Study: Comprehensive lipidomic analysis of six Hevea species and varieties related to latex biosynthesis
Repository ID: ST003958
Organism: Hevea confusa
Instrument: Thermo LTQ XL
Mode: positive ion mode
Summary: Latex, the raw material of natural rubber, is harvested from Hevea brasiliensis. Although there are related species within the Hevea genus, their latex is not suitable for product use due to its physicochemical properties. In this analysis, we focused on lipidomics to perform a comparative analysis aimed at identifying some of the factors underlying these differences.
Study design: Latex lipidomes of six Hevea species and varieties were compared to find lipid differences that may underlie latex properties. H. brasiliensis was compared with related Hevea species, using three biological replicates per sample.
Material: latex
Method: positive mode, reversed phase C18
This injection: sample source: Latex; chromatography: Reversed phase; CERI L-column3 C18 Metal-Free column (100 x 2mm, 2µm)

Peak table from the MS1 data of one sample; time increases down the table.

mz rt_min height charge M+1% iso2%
371.1 11.86 5.4e3 - - -
283.3 11.86 2.6e3 - - -
209.1 11.86 2.5e3 - - -
249.1 11.87 2.7e3 - - -
341.1 11.89 6.4e3 - - -
791.3 11.89 2.7e3 - - -
331.2 11.91 4.0e3 - - -
225.0 11.94 2.5e3 - - -
209.1 11.95 3.7e3 - - -
737.2 11.96 2.1e3 - - -
687.2 11.98 4.2e3 - - -
309.3 11.99 7.5e3 - - -
359.0 11.99 5.5e3 - - -
371.1 12.02 5.7e3 - - -
791.4 12.02 2.1e3 - - -
554.6 12.04 4.7e3 - - -
767.3 12.05 1.7e3 - - -
341.1 12.06 6.2e3 - - -
283.2 12.07 2.8e3 - - -
445.1 12.09 2.8e3 - - -
519.2 12.09 2.4e3 - - -
219.2 12.10 4.2e3 - - -
1146.6 12.10 2.9e3 - - -
595.2 12.11 6.2e3 - - -
487.3 12.13 2.5e3 - - -
331.2 12.17 2.9e3 - - -
519.2 12.18 2.8e3 - - -
1011.0 12.19 3.3e3 - - -
299.1 12.22 7.2e3 - - -
737.2 12.23 3.3e3 - - -
1146.6 12.23 2.5e3 - - -
223.1 12.28 7.0e3 - - -
341.1 12.28 5.5e3 - - -
580.6 12.32 3.7e3 - - -
762.3 12.32 2.9e3 - - -
595.2 12.34 5.8e3 - - -
504.1 12.35 2.2e3 - - -
209.1 12.38 2.8e3 - - -
485.4 12.39 3.9e3 - - -
791.2 12.40 2.9e3 - - -
697.2 12.42 7.3e3 - - -
415.0 12.42 6.7e3 - - -
429.1 12.42 6.2e3 - - -
687.2 12.42 3.7e3 - - -
639.2 12.43 2.7e3 - - -
716.2 12.45 6.4e3 - - -
221.1 12.45 4.0e3 - - -
1135.5 12.45 2.9e3 - - -
1146.6 12.45 2.5e3 - - -
445.4 12.45 2.3e3 - - -
205.2 12.45 1.8e3 - - -
487.3 12.48 2.9e3 - - -
745.3 12.54 3.9e3 - - -
341.1 12.58 6.6e3 - - -
416.0 12.58 2.5e3 - - -
519.2 12.58 2.3e3 - - -
249.1 12.66 2.2e3 - - -
415.1 12.69 4.3e3 - - -
762.3 12.71 3.2e3 - - -
584.5 12.73 5.4e3 - - -
406.2 12.73 2.2e3 - - -
519.2 12.74 2.3e3 - - -
1146.6 12.76 3.1e3 - - -
219.2 12.76 2.9e3 - - -
1010.4 12.79 7.8e3 - - -
299.1 12.82 7.5e3 - - -
534.6 12.82 3.4e3 - - -
416.1 12.87 2.4e3 - - -
349.2 12.90 2.2e3 - - -
225.0 12.95 2.7e3 - - -
790.4 13.05 4.3e3 - - -
582.6 13.05 3.3e3 - - -
717.2 13.05 2.6e3 - - -
751.6 13.10 5.0e3 - - -
737.2 13.10 3.3e3 - - -
359.0 13.15 5.4e3 - - -
865.2 13.15 4.0e3 1 77 -
716.5 13.16 5.4e3 1 49 -
487.3 13.16 2.9e3 - - -
693.5 13.20 5.2e3 - - -
504.1 13.20 2.1e3 - - -
688.5 13.21 3.5e3 - - -
219.2 13.22 3.6e3 - - -
297.1 13.22 2.9e3 - - -
762.3 13.22 2.7e3 - - -
693.5 13.24 5.5e3 1 43 -
560.6 13.24 4.1e3 - - -
313.3 13.24 1.5e3 - - -
341.1 13.25 5.9e3 - - -
225.0 13.25 3.1e3 - - -
639.2 13.27 2.8e3 - - -
209.1 13.33 8.1e3 - - -
738.2 13.33 2.9e3 - - -
382.0 13.33 1.9e3 - - -
519.2 13.37 2.8e3 - - -
489.1 13.37 2.4e3 - - -
1303.3 13.38 1.9e3 - - -
401.1 13.41 4.2e3 - - -
297.1 13.41 2.7e3 - - -
751.6 13.45 7.9e3 - - -
807.2 13.45 3.0e3 - - -
596.2 13.45 2.2e3 - - -
745.3 13.49 3.3e3 - - -
737.2 13.54 4.0e3 - - -
752.6 13.54 3.9e3 - - -
823.6 13.60 6.9e3 1 54 -
223.1 13.63 7.3e3 - - -
393.3 13.63 5.0e3 - - -
359.0 13.65 4.7e3 - - -
341.1 13.66 6.3e3 - - -
487.3 13.66 2.6e3 - - -
205.2 13.66 1.9e3 - - -
784.5 13.69 3.7e3 - - -
519.2 13.69 2.7e3 - - -
203.1 13.69 2.3e3 - - -
950.6 13.71 5.8e3 1 42 -
978.7 13.75 6.7e3 1 63 -
359.0 13.75 4.4e3 - - -
483.4 13.79 2.5e3 - - -
519.2 13.80 3.3e3 - - -
700.5 13.80 2.8e3 - - -
401.3 13.81 3.3e3 - - -
445.1 13.83 4.3e3 - - -
297.1 13.83 4.2e3 - - -
639.2 13.83 2.1e3 - - -
1146.6 13.84 3.1e3 - - -
504.1 13.84 2.3e3 - - -
562.6 13.85 3.5e3 - - -
313.3 13.87 2.5e3 - - -
519.2 13.88 3.0e3 - - -
223.1 13.89 7.3e3 - - -
219.2 13.91 4.1e3 - - -
532.3 13.91 3.9e3 - - -
341.1 13.93 7.0e3 - - -
698.2 13.95 5.2e3 - - -
225.0 13.95 3.1e3 - - -
883.3 13.98 3.1e3 - - -
313.3 13.98 2.5e3 - - -
203.1 14.07 2.5e3 - - -
687.2 14.11 4.4e3 - - -
1002.7 14.11 3.0e3 - - -
519.2 14.14 3.1e3 - - -
219.2 14.15 4.0e3 - - -
960.8 14.15 2.1e3 - - -
431.1 14.15 1.9e3 - - -
312.3 14.17 3.4e3 - - -
209.1 14.18 4.4e3 - - -
331.2 14.19 2.9e3 - - -
745.3 14.28 3.4e3 - - -
338.3 14.31 6.7e3 - - -
737.2 14.31 4.8e3 - - -
219.2 14.34 4.1e3 - - -
504.1 14.34 2.0e3 - - -
203.1 14.39 3.0e3 - - -
341.1 14.44 6.3e3 - - -
397.4 14.44 5.7e3 - - -
1216.8 14.44 2.4e3 - - -
231.1 14.44 2.4e3 - - -
467.4 14.44 2.2e3 - - -
281.1 14.49 5.0e3 - - -
807.2 14.57 3.7e3 - - -
416.0 14.58 2.4e3 - - -
519.2 14.63 3.3e3 - - -
487.3 14.63 2.1e3 - - -
231.2 14.64 3.1e3 - - -
1106.7 14.66 3.7e3 - - -
341.1 14.67 6.7e3 - - -
612.5 14.67 4.7e3 1 60 -
209.1 14.67 4.1e3 - - -
1016.7 14.67 3.1e3 - - -
828.7 14.67 2.7e3 - - -
596.2 14.69 2.1e3 - - -
554.4 14.71 5.2e3 - - -
340.3 14.71 4.2e3 - - -
441.3 14.76 2.8e3 - - -
281.1 14.83 4.3e3 - - -
279.1 14.83 1.5e3 - - -
737.2 14.90 3.1e3 - - -
331.2 14.97 2.8e3 - - -
421.3 14.97 2.2e3 - - -
297.1 15.04 3.8e3 - - -
792.2 15.04 2.9e3 - - -
429.1 15.09 7.2e3 - - -
313.3 15.09 3.1e3 - - -
372.1 15.13 2.8e3 - - -
639.2 15.13 2.7e3 - - -
519.2 15.17 3.0e3 - - -
837.6 15.20 3.3e3 - - -
356.1 15.20 2.8e3 - - -
225.0 15.20 2.5e3 - - -
255.3 15.20 1.9e3 - - -
545.4 15.25 3.4e3 - - -
315.3 15.25 3.1e3 - - -
203.2 15.25 2.2e3 - - -
801.5 15.32 7.5e3 1 55 -
223.1 15.32 5.3e3 - - -
503.1 15.32 5.1e3 - - -
790.4 15.32 4.2e3 - - -
341.1 15.37 7.1e3 - - -
1011.5 15.37 4.4e3 - - -
